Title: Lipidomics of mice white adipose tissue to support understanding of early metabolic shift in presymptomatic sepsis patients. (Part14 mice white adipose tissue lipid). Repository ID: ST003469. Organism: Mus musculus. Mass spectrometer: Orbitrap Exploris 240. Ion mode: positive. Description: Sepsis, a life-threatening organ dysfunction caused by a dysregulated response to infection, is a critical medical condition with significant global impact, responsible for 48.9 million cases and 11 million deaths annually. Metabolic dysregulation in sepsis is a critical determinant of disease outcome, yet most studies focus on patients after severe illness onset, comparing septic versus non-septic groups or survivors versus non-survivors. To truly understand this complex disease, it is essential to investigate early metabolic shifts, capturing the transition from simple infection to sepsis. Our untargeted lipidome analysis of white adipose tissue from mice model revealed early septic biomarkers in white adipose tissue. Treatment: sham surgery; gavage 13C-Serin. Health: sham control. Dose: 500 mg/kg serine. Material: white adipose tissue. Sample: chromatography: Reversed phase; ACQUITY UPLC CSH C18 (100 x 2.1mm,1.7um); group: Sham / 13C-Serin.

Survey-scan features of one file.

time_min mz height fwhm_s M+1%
1.09 282.050 1.4e6 4 -
1.09 554.288 1.2e6 3 24
1.09 207.032 1.0e6 4 -
1.09 226.042 8.4e5 3 -
1.09 283.048 8.2e5 4 -
1.10 519.286 4.0e6 3 40
1.10 497.304 3.4e6 3 30
1.10 315.253 2.5e6 5 -
1.10 498.400 2.5e6 5 33
1.10 367.241 2.4e6 3 22
1.10 570.393 1.3e6 3 38
1.10 572.335 1.1e6 4 -
1.10 535.260 9.9e5 3 -
1.10 448.342 9.1e5 4 40
1.11 620.358 1.5e6 3 40
1.11 564.296 1.5e6 3 33
1.11 335.279 1.4e6 4 20
1.12 452.314 4.6e6 4 25
1.12 454.374 2.5e6 5 24
1.13 424.342 8.0e5 4 -
1.13 732.547 7.9e5 5 40
1.14 410.348 1.8e6 5 26
1.14 542.322 1.1e6 3 28
1.14 291.253 9.5e5 4 18
1.14 339.251 8.4e5 5 27
1.14 688.521 8.1e5 5 39
1.14 395.277 7.6e5 6 17
1.15 508.340 1.6e6 5 35
1.15 530.288 1.6e6 4 29
1.16 482.324 4.1e6 4 26
1.16 349.295 1.2e6 5 19
1.16 644.495 7.8e5 6 35
1.17 351.251 1.4e6 5 22
1.17 410.267 1.4e6 4 22
1.17 374.327 1.4e6 5 22
1.17 418.353 1.2e6 5 24
1.19 478.329 1.6e6 5 27
1.19 600.468 8.2e5 6 34
1.20 570.355 4.1e6 4 35
1.20 478.293 1.7e6 4 -
1.20 318.300 8.5e5 4 21
1.20 305.269 7.4e5 5 19
1.21 556.442 8.5e5 7 29
1.23 357.261 1.0e6 3 20
1.23 335.279 8.6e5 4 23
1.24 512.416 7.9e5 7 30
1.25 528.308 1.1e6 3 33
1.26 468.389 9.2e5 6 25
1.26 458.348 9.1e5 4 31
1.28 414.322 1.2e6 5 25
1.31 330.337 1.3e6 4 23
1.31 284.331 8.9e5 4 18
1.32 370.295 2.1e6 4 25
1.32 548.386 1.3e6 3 40
1.33 572.371 3.5e6 5 32
1.34 400.342 4.7e6 4 23
1.34 383.277 3.9e6 4 22
1.34 361.295 1.1e6 5 -
1.34 277.216 8.5e5 5 -
1.34 353.267 8.1e5 4 -
1.35 1017.688 3.1e6 2 44
1.35 309.242 1.9e6 5 22
1.35 560.311 1.7e6 3 23
1.35 524.335 9.1e5 4 -
1.35 536.371 8.2e5 3 25
1.35 515.313 7.5e5 3 -
1.36 534.296 3.4e6 3 22
1.36 991.672 2.6e6 3 67
1.36 634.291 1.6e6 5 31
1.36 1015.628 1.1e6 3 -
1.37 580.293 1.0e6 5 44
1.38 530.324 1.6e6 3 34
1.38 317.248 1.2e6 5 25
1.39 449.079 2.2e6 4 37
1.39 431.068 1.4e6 4 43
1.40 426.358 3.5e6 4 24
1.40 270.315 1.2e6 4 -
1.40 433.292 9.2e5 3 -
1.40 444.368 7.5e5 6 -
1.42 550.350 1.7e6 4 -
1.42 402.358 8.8e5 5 -
1.43 454.293 4.9e6 4 31
1.43 248.059 3.1e6 4 -
1.43 494.173 2.5e6 5 46
1.43 449.115 2.4e6 4 27
1.43 322.077 1.5e6 3 -
1.43 528.393 1.4e6 4 -
1.43 229.001 7.8e5 4 -
1.44 467.125 6.1e6 4 23
1.44 429.089 5.4e6 4 37
1.44 227.022 3.7e6 4 -
1.44 207.033 2.8e6 3 -
1.44 282.051 2.3e6 4 -
1.44 283.048 1.9e6 4 -
1.44 203.086 1.8e6 5 -
1.44 226.042 1.6e6 4 -
1.44 375.095 1.5e6 4 -
1.44 341.109 1.4e6 4 -
1.44 250.038 1.4e6 3 -
1.44 227.040 1.3e6 3 -
1.44 283.030 1.2e6 4 -
1.44 484.152 1.2e6 3 -
1.44 462.147 8.9e5 3 -
1.44 342.337 8.8e5 4 -
1.44 241.074 8.2e5 3 -
1.45 548.301 4.1e6 3 35
1.46 256.300 2.3e6 4 -
1.46 576.332 1.6e6 5 -
1.46 577.337 1.0e6 5 -
1.46 357.300 8.1e5 3 -
1.47 399.310 1.3e6 3 -
1.47 253.216 7.9e5 6 -
1.47 235.206 7.6e5 3 -
1.48 285.242 1.1e6 5 -
1.48 424.363 7.9e5 3 -
1.49 487.352 1.2e6 5 36
1.50 508.303 7.7e5 3 25
1.52 311.258 1.4e6 4 21
1.52 286.310 9.7e5 4 19
1.52 368.352 9.2e5 3 26
1.54 480.345 5.9e6 5 28
1.54 523.097 2.4e6 4 46
1.54 540.124 1.8e6 4 47
1.54 505.087 8.2e5 4 45
1.55 511.359 7.5e5 9 -
1.56 412.379 1.2e6 3 27
1.58 355.070 3.2e6 4 27
1.59 654.332 3.1e6 3 35
1.59 710.395 2.0e6 3 43
1.59 682.364 1.0e6 3 38
1.59 637.305 8.7e5 3 45
1.61 510.355 2.6e6 9 -
1.64 438.298 2.9e6 5 25
1.65 299.258 2.6e6 9 23
1.65 239.237 2.0e6 4 17
1.65 321.240 1.1e6 7 19
1.69 532.421 1.0e6 4 29
1.69 441.321 9.9e5 5 32
1.69 504.389 8.6e5 5 32
1.69 481.314 8.3e5 4 29
1.69 381.300 7.9e5 4 24
1.70 437.325 7.9e5 4 28
1.71 458.384 4.8e6 4 31
1.71 486.415 4.7e6 4 33
1.71 435.308 3.3e6 4 28
1.71 413.326 2.2e6 5 26
1.71 472.400 1.9e6 4 30
1.71 397.331 1.7e6 8 25
1.71 451.282 8.8e5 3 30
1.71 460.401 8.8e5 4 30
1.73 470.348 1.4e6 4 31
1.73 526.410 1.3e6 5 34
1.73 505.087 1.1e6 4 48
1.73 523.097 9.5e5 6 46
1.73 540.124 8.2e5 4 45
1.74 201.112 1.1e6 5 10
1.76 462.313 1.5e6 3 27
1.76 389.224 7.5e5 3 26
1.77 500.395 7.7e5 4 36
1.80 458.384 4.0e6 4 29
1.80 435.308 2.3e6 4 -
1.80 451.282 7.4e5 4 25
1.82 562.387 3.2e6 4 32
1.84 382.368 2.7e6 4 27
1.84 358.368 1.2e6 5 23
1.85 300.290 3.5e6 4 21
1.89 428.373 5.8e6 5 30
1.89 523.097 3.4e6 3 46
1.89 540.124 8.0e5 4 51
1.90 564.403 9.5e5 5 41
1.93 380.331 1.8e6 5 26
1.94 427.303 1.5e6 3 26
1.94 387.311 9.7e5 4 24
1.98 326.305 8.0e5 3 -
1.99 523.097 1.9e6 3 39
1.99 505.086 8.3e5 3 -
2.02 298.347 6.6e6 5 14
2.02 315.093 6.0e6 5 19
2.02 560.132 5.7e6 4 53
2.02 281.053 3.1e6 5 -
2.02 568.191 2.9e6 5 -
2.02 227.022 2.2e6 5 -
2.02 429.089 1.9e6 3 -
2.02 503.107 1.9e6 4 -
2.02 285.010 1.8e6 5 -
2.02 248.059 1.7e6 5 -
2.02 268.978 1.6e6 4 -
2.02 227.450 1.2e6 5 -
2.02 341.055 9.7e5 4 -
2.02 598.189 8.3e5 5 -
2.03 299.062 6.9e6 5 20
2.03 569.192 1.8e6 4 53
2.03 504.108 1.2e6 4 -
2.03 267.000 1.2e6 5 -
2.03 581.188 1.2e6 6 -
2.03 226.042 9.9e5 5 -
2.03 282.052 8.7e5 5 -
2.04 203.086 4.9e6 4 -
2.04 224.063 3.9e6 5 -
2.04 225.061 2.9e6 3 -
